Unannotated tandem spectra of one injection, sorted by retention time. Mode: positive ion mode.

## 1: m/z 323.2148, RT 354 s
# Peak m/z | I
109.0989 | 0.279
135.0693 | 0.338
139.9600 | 0.338
151.1082 | 0.368
157.1006 | 0.471
167.9178 | 0.257
170.9066 | 0.441
176.9923 | 0.272
193.0856 | 0.316
194.0019 | 0.368
209.1331 | 0.316
223.9148 | 0.250
226.9538 | 0.610
229.0349 | 0.294
265.1565 | 0.265
265.1889 | 0.301
269.2254 | 0.331
277.1581 | 0.309
277.2111 | 0.353
279.8545 | 0.257
280.0576 | 0.301
283.9203 | 0.323
285.2213 | 1.000
285.2772 | 0.353
289.1646 | 0.287
297.1813 | 0.419
303.2249 | 0.309
303.2908 | 0.419
305.1823 | 0.390
315.9651 | 0.441
317.2117 | 0.316
317.9028 | 0.331
318.8472 | 0.279
319.1685 | 0.309
321.1110 | 0.272
321.2360 | 0.257

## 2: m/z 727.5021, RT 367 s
# Peak m/z | I
158.9660 | 0.776
216.9182 | 0.655
245.0792 | 0.707
249.1110 | 0.759
270.9903 | 0.724
273.1138 | 0.621
275.1201 | 0.655
295.1939 | 0.776
303.2342 | 0.603
309.1848 | 0.621
329.0382 | 0.828
339.9960 | 0.759
343.9037 | 0.759
355.9409 | 0.776
358.1932 | 0.828
362.1886 | 0.707
377.8968 | 0.638
397.2232 | 0.690
401.2268 | 0.707
411.2571 | 0.707
417.1779 | 1.000
424.8987 | 0.897
427.3057 | 0.879
470.9253 | 0.707
480.9180 | 0.724
488.8443 | 0.655
515.3988 | 0.655
612.7317 | 0.638
635.8043 | 0.655
640.9020 | 0.724
641.4462 | 0.707
656.8123 | 0.655
679.7845 | 0.638
708.4963 | 0.759
723.5042 | 0.724
725.2731 | 0.638

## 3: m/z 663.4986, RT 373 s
# Peak m/z | I
93.0718 | 0.068
95.0305 | 0.056
99.0803 | 0.082
133.1029 | 0.073
177.1128 | 0.060
237.9722 | 0.065
257.1479 | 0.059
283.1576 | 0.060
284.1797 | 0.091
291.2354 | 0.057
294.8818 | 0.067
301.1419 | 0.202
303.2400 | 0.076
317.1771 | 0.071
323.1913 | 0.060
324.1824 | 0.060
325.2171 | 0.104
341.2059 | 0.246
343.2253 | 1.000
344.2256 | 0.256
345.2381 | 0.084
347.0721 | 0.073
348.1368 | 0.056
357.1909 | 0.064
362.2404 | 0.056
377.7871 | 0.088
385.2413 | 0.070
386.2326 | 0.184
429.8540 | 0.059
487.2600 | 0.068
525.1688 | 0.068
556.8223 | 0.056
595.3881 | 0.059
599.8049 | 0.059
608.9476 | 0.064
661.4506 | 0.091

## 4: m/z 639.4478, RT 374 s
# Peak m/z | I
155.0675 | 0.245
157.0786 | 0.401
179.9753 | 0.259
226.9527 | 0.231
278.1923 | 0.252
281.1414 | 0.306
287.1376 | 0.265
306.8655 | 0.272
309.1749 | 0.320
317.1211 | 0.544
319.1060 | 0.333
323.1958 | 0.333
325.2123 | 0.245
336.9946 | 0.435
337.1078 | 0.279
339.1971 | 0.293
341.2067 | 1.000
342.2089 | 0.544
358.1958 | 0.293
361.2316 | 0.265
371.1638 | 0.218
388.8526 | 0.388
395.2549 | 0.272
409.0490 | 0.272
424.9030 | 0.245
463.8145 | 0.238
548.8423 | 0.293
553.2902 | 0.252
589.7708 | 0.238
592.1652 | 0.367
636.4457 | 0.238
637.2894 | 0.381

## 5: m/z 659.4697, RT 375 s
# Peak m/z | I
178.1115 | 0.038
226.9588 | 0.045
242.1607 | 0.051
254.9145 | 0.056
260.0743 | 0.046
283.1628 | 0.154
284.1727 | 0.035
296.1766 | 0.055
298.1867 | 0.039
301.1430 | 0.044
309.1838 | 0.075
311.2076 | 0.050
323.1959 | 0.249
324.2028 | 0.105
325.2213 | 0.045
335.0760 | 0.043
339.1886 | 0.100
340.2028 | 0.043
340.8593 | 0.071
341.2083 | 1.000
342.2125 | 0.219
343.2238 | 0.060
356.3507 | 0.040
357.2055 | 0.040
383.2073 | 0.040
384.2402 | 0.040
392.1241 | 0.043
435.2065 | 0.046
454.2523 | 0.048
460.8581 | 0.044
481.7125 | 0.049
595.3821 | 0.039
610.7623 | 0.047
611.3423 | 0.043
657.3009 | 0.041
657.5815 | 0.043

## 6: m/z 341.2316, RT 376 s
# Peak m/z | I
117.0691 | 0.030
119.0820 | 0.058
137.0075 | 0.037
140.8656 | 0.030
149.0972 | 0.030
162.0631 | 0.076
192.9279 | 0.029
207.0002 | 0.030
208.1010 | 0.031
209.1126 | 0.033
214.0931 | 0.054
217.1620 | 0.035
241.1271 | 0.035
241.1549 | 0.044
242.1601 | 0.069
247.9382 | 0.038
260.9217 | 0.039
267.2237 | 0.032
283.1672 | 0.685
284.1696 | 0.160
285.1736 | 0.051
296.1723 | 0.063
301.1398 | 0.144
302.1409 | 0.041
302.1818 | 0.030
308.1743 | 0.033
309.1812 | 0.190
314.0849 | 0.030
323.1521 | 0.062
323.1973 | 1.000
324.1992 | 0.348
325.2126 | 0.041
326.2143 | 0.041
327.2086 | 0.032
339.1957 | 0.105
339.2470 | 0.037

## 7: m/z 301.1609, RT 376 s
# Peak m/z | I
105.0718 | 0.473
107.0902 | 0.581
135.0812 | 0.398
142.0796 | 0.344
143.0879 | 0.430
145.1080 | 0.387
146.1068 | 0.398
149.0923 | 0.376
157.1067 | 0.656
159.1193 | 0.516
161.1291 | 0.419
165.0117 | 0.538
171.1199 | 0.484
173.1327 | 0.387
175.1125 | 0.398
181.1219 | 0.645
183.1225 | 0.623
185.1306 | 0.978
187.1457 | 0.548
190.0806 | 0.473
199.1488 | 0.441
204.1472 | 0.569
210.1362 | 0.441
215.1420 | 0.548
223.1075 | 0.376
225.1627 | 0.462
243.1719 | 0.978
244.1770 | 0.451
255.1705 | 0.376
263.1861 | 0.494
267.2139 | 0.796
269.2203 | 0.827
271.2068 | 0.494
283.1989 | 0.494
285.2203 | 1.000
287.2248 | 0.333

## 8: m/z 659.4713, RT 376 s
# Peak m/z | I
96.9265 | 0.052
208.0436 | 0.039
238.7968 | 0.048
241.1518 | 0.042
243.1645 | 0.044
256.1450 | 0.050
258.1520 | 0.046
280.1499 | 0.050
283.1686 | 0.301
284.1675 | 0.049
296.1754 | 0.085
299.1249 | 0.050
301.1372 | 0.096
308.1920 | 0.050
309.1817 | 0.082
318.8495 | 0.058
323.1995 | 0.213
324.1987 | 0.077
325.2036 | 0.075
338.2370 | 0.044
339.1904 | 0.139
340.2008 | 0.055
341.2059 | 1.000
342.2062 | 0.217
343.2115 | 0.101
357.2073 | 0.043
358.1929 | 0.045
383.2182 | 0.046
385.2265 | 0.079
418.8982 | 0.047
424.9021 | 0.042
479.1644 | 0.042
528.9975 | 0.049
603.1578 | 0.046
610.3677 | 0.040
657.3844 | 0.072

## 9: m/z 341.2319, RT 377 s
# Peak m/z | I
95.0841 | 0.034
132.0511 | 0.037
134.8499 | 0.028
162.0776 | 0.026
169.9272 | 0.025
171.0210 | 0.021
183.1143 | 0.024
191.1052 | 0.028
214.0997 | 0.041
237.0962 | 0.022
237.1667 | 0.021
238.1852 | 0.026
242.1632 | 0.026
244.1458 | 0.022
257.1858 | 0.024
262.9891 | 0.023
279.0884 | 0.021
280.1331 | 0.022
283.1677 | 0.565
284.1712 | 0.092
295.1802 | 0.033
296.1735 | 0.033
297.1786 | 0.044
298.9321 | 0.025
301.1390 | 0.040
303.0816 | 0.025
306.2024 | 0.032
309.1826 | 0.189
310.1807 | 0.040
323.1984 | 1.000
323.2561 | 0.026
324.2014 | 0.253
325.2040 | 0.040
326.2177 | 0.038
327.2034 | 0.024
339.1973 | 0.102

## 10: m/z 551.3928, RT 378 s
# Peak m/z | I
109.1013 | 0.675
118.0138 | 0.477
120.9895 | 0.581
141.0521 | 0.407
171.0625 | 0.628
215.0936 | 0.453
225.0854 | 0.604
230.9806 | 0.488
282.9542 | 0.477
303.1422 | 0.523
320.2435 | 0.477
336.2524 | 0.442
341.2090 | 1.000
342.2152 | 0.430
410.8244 | 0.558
425.2298 | 0.465
426.1659 | 0.512
441.2242 | 0.523
447.2466 | 0.430
454.9254 | 0.512
465.2391 | 0.744
466.2401 | 0.349
478.8939 | 0.593
481.2569 | 0.477
504.9118 | 0.558
505.8467 | 0.407
509.9993 | 0.442
517.9841 | 0.488
521.0046 | 0.465
526.9852 | 0.477
536.3125 | 0.500
536.8702 | 0.547
548.3372 | 0.477
549.4340 | 0.512

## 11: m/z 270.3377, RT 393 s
# Peak m/z | I
95.0846 | 0.538
119.0803 | 0.495
132.0300 | 0.451
132.9989 | 0.484
133.1022 | 0.451
137.1336 | 0.505
141.1660 | 0.418
145.0171 | 0.593
151.1086 | 0.407
158.9594 | 1.000
165.0169 | 0.439
173.1291 | 0.495
174.9782 | 0.462
175.1441 | 0.604
176.9685 | 0.429
182.9529 | 0.429
183.0305 | 0.363
185.1381 | 0.835
189.1627 | 0.495
195.9521 | 0.418
211.1430 | 0.780
213.1631 | 0.495
224.9122 | 0.396
225.1629 | 0.484
229.2148 | 0.495
249.1579 | 0.439
251.2352 | 0.418
268.2121 | 0.561

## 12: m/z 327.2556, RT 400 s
# Peak m/z | I
104.9663 | 0.330
129.9712 | 0.443
137.0567 | 0.481
147.0828 | 0.472
157.1034 | 0.406
166.1538 | 0.443
173.0961 | 0.359
185.1378 | 0.491
220.9726 | 0.378
227.0959 | 0.368
240.1204 | 0.547
245.1009 | 0.472
260.9211 | 0.349
260.9500 | 0.330
269.2220 | 0.783
279.1476 | 0.387
281.9137 | 0.340
285.2847 | 0.708
286.3123 | 0.340
307.2031 | 0.340
308.2922 | 0.349
325.1360 | 0.349
325.1823 | 0.472
325.2156 | 1.000

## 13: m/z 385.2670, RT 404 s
# Peak m/z | I
101.0586 | 0.161
148.0932 | 0.141
157.1009 | 0.148
179.0791 | 0.134
181.1193 | 0.134
182.1141 | 0.177
189.1681 | 0.151
212.1127 | 0.131
216.8334 | 0.161
225.1540 | 0.134
226.9130 | 0.121
245.1165 | 0.134
267.2100 | 0.262
271.1597 | 0.243
272.0850 | 0.151
273.9129 | 0.157
295.1691 | 0.125
309.2240 | 0.128
316.9432 | 0.138
324.1715 | 0.157
325.2021 | 0.187
327.2303 | 0.269
328.2289 | 0.184
331.3401 | 0.161
340.1966 | 0.161
341.2078 | 0.171
351.2323 | 0.128
352.9984 | 0.141
353.2128 | 0.167
358.2102 | 0.141
361.2785 | 0.177
367.2224 | 1.000
368.2275 | 0.305
383.1658 | 0.131
383.2199 | 0.262
383.2696 | 0.138

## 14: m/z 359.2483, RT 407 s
# Peak m/z | I
160.9654 | 0.070
182.0930 | 0.072
192.1137 | 0.088
193.1244 | 0.089
197.0905 | 0.084
205.1152 | 0.093
224.9365 | 0.065
231.1344 | 0.268
232.1408 | 0.150
233.1140 | 0.086
258.9326 | 0.077
259.1599 | 0.105
261.1498 | 0.079
262.9601 | 0.074
272.1747 | 0.077
281.2464 | 0.098
285.1693 | 0.065
288.9231 | 0.065
299.2071 | 0.074
300.8787 | 0.077
301.1789 | 0.151
301.2249 | 0.086
308.9220 | 0.098
312.1702 | 0.186
313.1781 | 1.000
314.1839 | 0.165
315.1950 | 0.076
316.8977 | 0.067
327.1931 | 0.088
330.1755 | 0.077
331.9205 | 0.069
341.2097 | 0.201
342.2072 | 0.086
343.2231 | 0.110
357.2014 | 0.192
357.2633 | 0.074

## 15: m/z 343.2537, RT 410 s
# Peak m/z | I
83.0376 | 0.239
135.1184 | 0.190
152.0590 | 0.212
155.0867 | 0.203
157.1042 | 0.212
167.0860 | 0.199
168.1035 | 0.212
169.1008 | 0.217
171.1199 | 0.283
173.0933 | 0.203
177.1325 | 0.195
179.0843 | 0.195
181.1030 | 0.230
193.1017 | 0.226
194.1095 | 0.349
204.1469 | 0.203
209.1304 | 0.575
211.1465 | 0.332
220.9369 | 0.212
223.1497 | 0.336
225.1567 | 0.226
227.1775 | 0.190
239.1776 | 0.208
243.1824 | 0.208
265.1918 | 0.398
267.2065 | 0.199
275.9120 | 0.226
281.1856 | 0.195
281.9301 | 0.208
283.2040 | 0.513
284.2066 | 0.226
286.3110 | 0.221
309.3864 | 0.230
341.1594 | 0.203
341.2097 | 1.000
341.2639 | 0.464

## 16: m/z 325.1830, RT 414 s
# Peak m/z | I
95.0828 | 0.318
119.0825 | 0.574
145.1035 | 0.279
163.9911 | 0.395
186.2214 | 0.333
216.0081 | 0.605
227.0061 | 0.333
235.1545 | 0.419
267.2102 | 0.628
276.9016 | 0.326
285.2790 | 0.279
313.1432 | 0.310
320.9483 | 0.357
323.1992 | 1.000

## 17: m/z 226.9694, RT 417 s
# Peak m/z | I
54.9481 | 0.032
103.0528 | 0.081
107.0469 | 0.076
110.1082 | 0.043
118.0729 | 0.038
119.0860 | 0.119
126.0475 | 0.052
127.0615 | 0.038
128.0587 | 0.061
129.0655 | 0.069
132.0537 | 0.109
139.9631 | 0.040
140.9606 | 0.034
143.9956 | 0.038
145.9293 | 0.033
146.9527 | 0.033
147.0323 | 0.042
147.0804 | 1.000
148.0829 | 0.117
156.0628 | 0.033
156.9739 | 0.041
163.9454 | 0.037
186.9544 | 0.069
188.0234 | 0.036
189.0726 | 0.037
208.9401 | 0.036
213.1518 | 0.057
215.0588 | 0.034
225.1258 | 0.277

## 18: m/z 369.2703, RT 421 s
# Peak m/z | I
133.0887 | 0.195
165.0710 | 0.231
173.0913 | 0.158
181.0861 | 0.249
283.1819 | 0.258
294.2475 | 0.176
303.2339 | 0.240
320.3003 | 0.167
324.0254 | 0.213
327.2229 | 1.000
328.2367 | 0.258
329.2434 | 0.213
336.9130 | 0.163
345.2400 | 0.272
364.8888 | 0.222
367.0624 | 0.158
367.2236 | 0.303

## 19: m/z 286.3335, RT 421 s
# Peak m/z | I
105.0726 | 0.424
115.0526 | 0.312
123.1182 | 0.352
133.1071 | 0.536
143.0878 | 0.424
160.1536 | 0.280
177.1224 | 0.312
187.1515 | 0.368
201.1619 | 0.536
218.9398 | 0.312
220.9339 | 0.536
242.9194 | 0.408
246.2398 | 0.280
257.2218 | 0.312
258.2255 | 0.376
269.2312 | 0.360
284.2898 | 0.240
284.3294 | 1.000

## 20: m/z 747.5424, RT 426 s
# Peak m/z | I
133.0979 | 0.038
158.9645 | 0.040
159.1128 | 0.039
171.1178 | 0.039
188.1190 | 0.036
189.0837 | 0.049
201.0914 | 0.040
204.8332 | 0.034
217.1240 | 0.066
226.9558 | 0.033
245.1855 | 0.035
258.1263 | 0.049
271.9706 | 0.034
280.1863 | 0.038
291.1835 | 0.033
327.1892 | 0.041
328.1981 | 0.078
338.8807 | 0.036
351.2068 | 0.044
352.2107 | 0.046
353.2091 | 0.145
354.2076 | 0.101
357.1422 | 0.037
368.2201 | 0.072
383.2190 | 0.062
385.2343 | 1.000
386.2359 | 0.284
387.2406 | 0.056
426.2461 | 0.037
540.8918 | 0.034
553.0938 | 0.037
588.8153 | 0.034
613.3377 | 0.044
627.8265 | 0.042
673.1026 | 0.033
743.3292 | 0.042

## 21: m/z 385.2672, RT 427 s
# Peak m/z | I
134.0222 | 0.054
145.1012 | 0.052
147.0419 | 0.045
147.1168 | 0.043
157.1043 | 0.048
159.1140 | 0.065
169.1322 | 0.055
171.1127 | 0.043
173.1016 | 0.052
173.1409 | 0.049
187.1549 | 0.051
198.9890 | 0.048
201.9669 | 0.048
227.1761 | 0.076
246.1917 | 0.046
267.1695 | 0.079
285.2281 | 0.073
290.8371 | 0.044
293.1826 | 0.060
312.1794 | 0.048
325.2145 | 0.098
327.1523 | 0.043
327.1942 | 0.788
328.1953 | 0.214
329.2032 | 0.065
352.1967 | 0.092
353.2059 | 0.574
353.3129 | 0.049
354.2126 | 0.199
362.8768 | 0.048
367.1826 | 0.069
367.2238 | 1.000
367.2832 | 0.047
368.2269 | 0.375
369.2383 | 0.057
383.2160 | 0.050

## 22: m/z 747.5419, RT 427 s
# Peak m/z | I
171.1133 | 0.025
227.1741 | 0.026
327.1938 | 0.101
352.2018 | 0.027
353.2093 | 0.186
354.2121 | 0.035
367.2233 | 0.075
368.2289 | 0.021
383.2179 | 0.031
384.2212 | 0.029
385.2350 | 1.000
386.2373 | 0.225
387.2433 | 0.061
745.4518 | 0.020

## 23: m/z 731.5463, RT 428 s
# Peak m/z | I
105.0704 | 0.083
135.1140 | 0.079
147.0830 | 0.076
205.1636 | 0.076
209.0408 | 0.062
226.9530 | 0.102
227.1741 | 0.076
321.1731 | 0.081
325.2440 | 0.065
327.1955 | 0.062
337.1597 | 0.114
340.9239 | 0.060
364.3034 | 0.079
367.2221 | 0.609
368.2273 | 0.215
369.1757 | 0.099
369.2392 | 1.000
370.1335 | 0.065
370.2443 | 0.213
371.1580 | 0.068
371.2455 | 0.064
373.1794 | 0.065
385.1085 | 0.070
385.2325 | 0.533
386.2415 | 0.079
387.2461 | 0.126
399.2147 | 0.111
413.2307 | 0.065
424.8964 | 0.065
488.9026 | 0.062
626.1620 | 0.073
647.8718 | 0.072
669.3337 | 0.067
727.4199 | 0.064
727.4639 | 0.291
728.4750 | 0.107

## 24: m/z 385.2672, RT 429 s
# Peak m/z | I
105.0725 | 0.059
108.0942 | 0.076
117.0739 | 0.056
121.0996 | 0.057
147.1126 | 0.094
163.1539 | 0.078
199.1450 | 0.069
203.1762 | 0.067
211.1501 | 0.057
224.1522 | 0.059
227.1261 | 0.059
227.1809 | 0.059
233.1177 | 0.074
240.1885 | 0.057
280.1728 | 0.061
283.1248 | 0.056
288.3415 | 0.056
293.1893 | 0.070
299.1966 | 0.065
308.2018 | 0.071
309.2121 | 0.107
315.2879 | 0.064
325.2132 | 0.094
327.1933 | 1.000
328.1985 | 0.191
328.2509 | 0.070
343.2239 | 0.075
352.2085 | 0.201
353.2088 | 0.578
354.2097 | 0.229
355.2155 | 0.069
356.2100 | 0.059
367.2229 | 0.802
368.2279 | 0.400
369.2314 | 0.073
372.1905 | 0.058

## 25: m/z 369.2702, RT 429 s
# Peak m/z | I
149.1365 | 0.639
151.1406 | 0.446
219.1016 | 0.868
219.1252 | 0.651
239.0550 | 0.578
257.1457 | 0.470
289.1090 | 0.578
327.2256 | 0.711
328.3483 | 0.482
352.7484 | 0.446
367.1703 | 0.482
367.2228 | 1.000
367.2946 | 0.434

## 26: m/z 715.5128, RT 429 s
# Peak m/z | I
146.9551 | 0.065
149.1340 | 0.102
157.1036 | 0.077
217.1092 | 0.074
220.1071 | 0.070
220.9433 | 0.069
248.8882 | 0.064
278.1216 | 0.062
285.2279 | 0.084
293.1905 | 0.079
297.0664 | 0.080
309.1806 | 0.087
353.2090 | 1.000
354.2107 | 0.181
357.2096 | 0.062
367.2216 | 0.130
368.2281 | 0.102
369.2368 | 0.276
370.2344 | 0.117
371.2522 | 0.080
385.1826 | 0.075
386.2495 | 0.065
390.2486 | 0.069
391.1808 | 0.077
402.2060 | 0.084
411.1340 | 0.070
444.8667 | 0.067
525.8875 | 0.084
580.8558 | 0.097
622.9048 | 0.069
641.2590 | 0.097
648.2922 | 0.064
657.3724 | 0.067
711.4377 | 0.065
712.4479 | 0.090
712.5310 | 0.064

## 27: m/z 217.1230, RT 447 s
# Peak m/z | I
91.9729 | 0.542
146.9764 | 0.555
173.1090 | 0.528
199.1625 | 0.639
201.0766 | 0.542
215.1178 | 1.000

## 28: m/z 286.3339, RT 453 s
# Peak m/z | I
95.0846 | 0.344
97.0603 | 0.352
97.0995 | 0.352
106.0884 | 0.368
111.0915 | 0.584
121.1038 | 0.384
125.0952 | 0.312
131.0851 | 0.368
133.0953 | 0.336
144.0984 | 0.360
145.1009 | 0.432
146.1166 | 0.384
147.1141 | 0.392
157.1033 | 0.360
161.0938 | 0.336
174.0240 | 0.320
175.1466 | 0.416
187.1483 | 0.384
187.1673 | 0.424
189.1242 | 0.336
191.1464 | 0.376
199.1486 | 0.440
201.0993 | 0.464
213.1660 | 0.336
220.9350 | 0.696
223.2173 | 0.360
226.9458 | 0.352
227.0568 | 0.512
240.2158 | 0.320
244.1360 | 0.320
244.2137 | 0.520
246.2329 | 0.336
267.2066 | 0.344
269.2298 | 1.000
270.2336 | 0.440
284.2939 | 0.600

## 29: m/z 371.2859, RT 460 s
# Peak m/z | I
120.0877 | 0.278
139.1096 | 0.333
163.1511 | 0.333
245.1974 | 0.368
291.1896 | 0.264
307.8834 | 0.285
309.1556 | 0.354
309.2121 | 0.833
310.2213 | 0.222
311.1215 | 0.264
312.1788 | 0.382
329.2317 | 0.285
329.2678 | 0.250
352.2882 | 0.306
368.4389 | 0.299
369.2339 | 1.000

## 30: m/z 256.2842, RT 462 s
# Peak m/z | I
61.9377 | 0.769
130.1232 | 0.816
132.1374 | 0.600
168.0442 | 0.554
177.0160 | 1.000
187.1264 | 0.708
195.9119 | 0.631
208.9397 | 0.569
211.1198 | 0.554
213.9160 | 0.569
214.1431 | 0.569
240.2682 | 0.600

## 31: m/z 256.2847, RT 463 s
# Peak m/z | I
90.9758 | 0.506
125.0818 | 0.546
133.0838 | 0.640
135.1138 | 0.467
158.1526 | 1.000
159.1149 | 0.720
174.1343 | 0.613
183.9041 | 0.573
199.1150 | 0.560
240.1511 | 0.587

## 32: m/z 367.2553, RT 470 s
# Peak m/z | I
107.0847 | 0.200
109.0602 | 0.144
119.0911 | 0.140
137.0939 | 0.216
144.0840 | 0.192
145.0985 | 0.144
145.9603 | 0.152
149.0001 | 0.176
181.1004 | 0.152
195.1033 | 0.204
197.1375 | 0.140
219.1404 | 0.144
238.8823 | 0.192
253.1753 | 0.232
253.8723 | 0.168
257.9658 | 0.144
267.2196 | 0.212
278.0679 | 0.140
285.0930 | 0.224
285.2240 | 0.188
286.2499 | 0.148
296.0173 | 0.176
301.1127 | 0.200
303.2261 | 0.140
307.2044 | 1.000
308.2010 | 0.152
323.9922 | 0.144
325.2074 | 0.216
325.8824 | 0.140
328.1998 | 0.148
340.2585 | 0.172
349.3476 | 0.168
365.1045 | 0.156
365.1320 | 0.156
365.1728 | 0.140

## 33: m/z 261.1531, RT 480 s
# Peak m/z | I
129.9868 | 0.304
152.1153 | 0.297
185.0416 | 0.243
193.0766 | 0.371
210.0222 | 0.297
259.0773 | 1.000
259.1122 | 0.230
259.2794 | 0.284

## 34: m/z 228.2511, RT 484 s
# Peak m/z | I
90.9186 | 0.443
90.9755 | 0.443
97.9934 | 0.614
143.9905 | 0.409
145.9262 | 1.000
163.9433 | 0.943
181.9551 | 0.500
186.9533 | 0.750
191.9665 | 0.682
204.9603 | 0.477
205.9643 | 0.477
208.9391 | 0.421
210.2152 | 0.466
211.2262 | 0.557

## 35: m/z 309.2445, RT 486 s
# Peak m/z | I
112.1213 | 0.859
147.1186 | 0.667
149.0193 | 0.737
159.1196 | 0.702
163.1482 | 0.930
167.0291 | 0.807
174.1654 | 0.754
177.1242 | 0.754
180.1026 | 0.965
201.9124 | 1.000
247.8273 | 0.737
251.0831 | 0.649
265.3228 | 0.649
290.8800 | 0.807
306.8501 | 0.614
307.1513 | 0.737
307.2171 | 0.667

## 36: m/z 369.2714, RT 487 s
# Peak m/z | I
133.0998 | 0.139
156.1744 | 0.147
163.0088 | 0.150
193.1986 | 0.142
201.0429 | 0.133
211.1458 | 0.107
234.0753 | 0.119
235.1023 | 0.162
241.8376 | 0.107
296.0653 | 0.136
301.2267 | 0.101
307.3006 | 0.104
309.2186 | 1.000
310.2236 | 0.104
318.2586 | 0.107
327.2345 | 0.101
341.2466 | 0.107
355.0647 | 0.101
366.7641 | 0.110
367.2243 | 0.147

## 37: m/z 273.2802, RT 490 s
# Peak m/z | I
97.1015 | 0.371
109.0989 | 0.271
119.0845 | 0.304
121.1039 | 0.161
123.1176 | 0.157
129.0632 | 0.144
135.1173 | 0.144
137.1297 | 0.161
147.1176 | 0.167
148.9663 | 0.161
149.1315 | 1.000
158.9583 | 0.144
160.1307 | 0.161
161.1334 | 0.154
163.1502 | 0.147
165.1627 | 0.150
171.1253 | 0.224
174.1371 | 0.144
175.9905 | 0.161
177.1142 | 0.207
177.1642 | 0.338
182.0847 | 0.191
189.1600 | 0.144
202.1647 | 0.144
203.0654 | 0.147
203.1756 | 0.197
209.1125 | 0.147
211.0882 | 0.154
215.1863 | 0.201
217.1944 | 0.388
225.2168 | 0.147
230.1135 | 0.167
271.0779 | 0.197
271.1954 | 0.167
271.2411 | 0.612
271.2852 | 0.164

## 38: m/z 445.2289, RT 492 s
# Peak m/z | I
189.9434 | 0.611
260.8792 | 0.500
265.1161 | 0.528
267.9813 | 0.625
285.2274 | 0.556
310.9215 | 0.597
323.0939 | 0.639
341.0114 | 0.584
352.3667 | 0.556
366.2766 | 0.820
367.2180 | 1.000
375.2457 | 0.528
384.1868 | 0.556
396.9153 | 0.695
402.1654 | 0.556
403.2115 | 0.542
405.1958 | 0.584
430.1702 | 0.514
442.2635 | 0.528
443.2062 | 0.431
443.2848 | 0.875
443.3374 | 0.459

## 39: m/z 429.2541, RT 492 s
# Peak m/z | I
139.0791 | 0.488
158.9636 | 0.427
226.9582 | 1.000
227.9542 | 0.475
232.1037 | 0.646
296.1681 | 0.488
309.1821 | 0.500
349.2361 | 0.549
362.9141 | 0.439
367.2216 | 0.427
388.2576 | 0.561
413.1814 | 0.463
415.2513 | 0.342
424.2274 | 0.439
426.2873 | 0.451
426.4722 | 0.610
427.2985 | 0.732

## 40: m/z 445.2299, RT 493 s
# Peak m/z | I
138.1024 | 0.363
285.0565 | 0.290
305.2048 | 0.339
309.9087 | 0.371
325.7572 | 0.282
359.2771 | 0.282
382.0491 | 0.403
387.1454 | 0.323
423.2203 | 0.460
429.3045 | 0.315
442.2694 | 0.758
443.2643 | 0.403
443.3302 | 1.000

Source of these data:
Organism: Cyanobacteria
Mass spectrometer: maXis
Preparation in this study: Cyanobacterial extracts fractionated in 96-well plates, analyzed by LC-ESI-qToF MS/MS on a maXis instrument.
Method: LC-ESI-qToF MS/MS, maXis
Project: Cyanobacteria
